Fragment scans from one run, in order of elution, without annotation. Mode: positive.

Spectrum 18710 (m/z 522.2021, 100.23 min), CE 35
- above 25% of base peak: 210.111,503.587,504.313,522.197
- 5-25%: 179.203,208.929,211.043,268.147,269.181,280.207,285.227,298.356,319.960,348.800,351.974,393.201,461.715,463.283,478.327,485.402,488.351,490.545

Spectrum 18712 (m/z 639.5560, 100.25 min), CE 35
- above 25% of base peak: 371.415,389.199,611.559,621.451
- 5-25%: 201.063,219.002,353.288,369.422,373.422,387.168,406.792,455.055,458.260,514.220,551.571,565.502,577.424,583.444,595.492,622.093
- below 5%: 484.515,554.057

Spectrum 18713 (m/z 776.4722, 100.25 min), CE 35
- above 25% of base peak: 655.197,759.338
- 5-25%: 551.324,758.658
- below 5%: 567.142

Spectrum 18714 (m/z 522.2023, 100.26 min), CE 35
- above 25% of base peak: 211.141,272.869,339.281,359.316,391.350,420.265,460.535,466.850,472.432,487.100,503.548,504.371
- 5-25%: 270.280,363.284,398.331,414.065,435.798,463.729,473.258,475.424,490.356,499.487

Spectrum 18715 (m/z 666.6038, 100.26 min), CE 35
- above 25% of base peak: 311.363,610.383,648.618
- 5-25%: 253.092,279.231,321.274,424.464,471.485,477.574,496.752,537.712,553.027,585.393,588.751,603.177,609.287,616.945,617.557,620.295,631.602,635.561,649.791

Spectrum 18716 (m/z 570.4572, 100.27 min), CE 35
- above 25% of base peak: 553.257
- below 5%: 315.006

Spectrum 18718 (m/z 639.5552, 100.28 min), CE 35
- above 25% of base peak: 389.254,611.630,621.483
- 5-25%: 201.116,369.212,371.316,423.369,440.149,539.138,561.036,569.612,594.522,604.028
- below 5%: 341.198,427.846,468.305

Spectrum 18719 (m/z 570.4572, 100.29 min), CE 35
- above 25% of base peak: 553.403
- 5-25%: 371.330,552.490

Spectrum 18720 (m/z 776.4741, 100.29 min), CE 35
- above 25% of base peak: 655.240,759.226
- 5-25%: 523.287,551.261
- below 5%: 567.324

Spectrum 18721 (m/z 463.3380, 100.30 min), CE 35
- above 25% of base peak: 243.794,431.681,432.301,434.012
- 5-25%: 191.055,193.065,295.227,309.344,313.281,331.064,335.294,343.160,359.355,383.086,398.236,402.896,414.302,415.133,417.465,445.541
- below 5%: 302.929,411.366

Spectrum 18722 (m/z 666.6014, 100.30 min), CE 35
- above 25% of base peak: 372.941,506.316,533.506,553.042,554.088,609.713,610.394,648.110,648.910
- 5-25%: 259.143,269.328,311.340,357.979,374.246,417.181,439.340,539.291,567.187,617.504,622.279,635.168,649.736

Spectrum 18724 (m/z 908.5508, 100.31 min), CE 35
- above 25% of base peak: 787.338,891.253
- 5-25%: 329.221,373.455,477.301,683.021,859.034,891.890
- below 5%: 549.402,697.131,847.255

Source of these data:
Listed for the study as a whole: food metagenome, blank sample
MS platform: LTQ-FT (Thermo Fisher Scientific)
Sample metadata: food: Honey; organism: food metagenome
Data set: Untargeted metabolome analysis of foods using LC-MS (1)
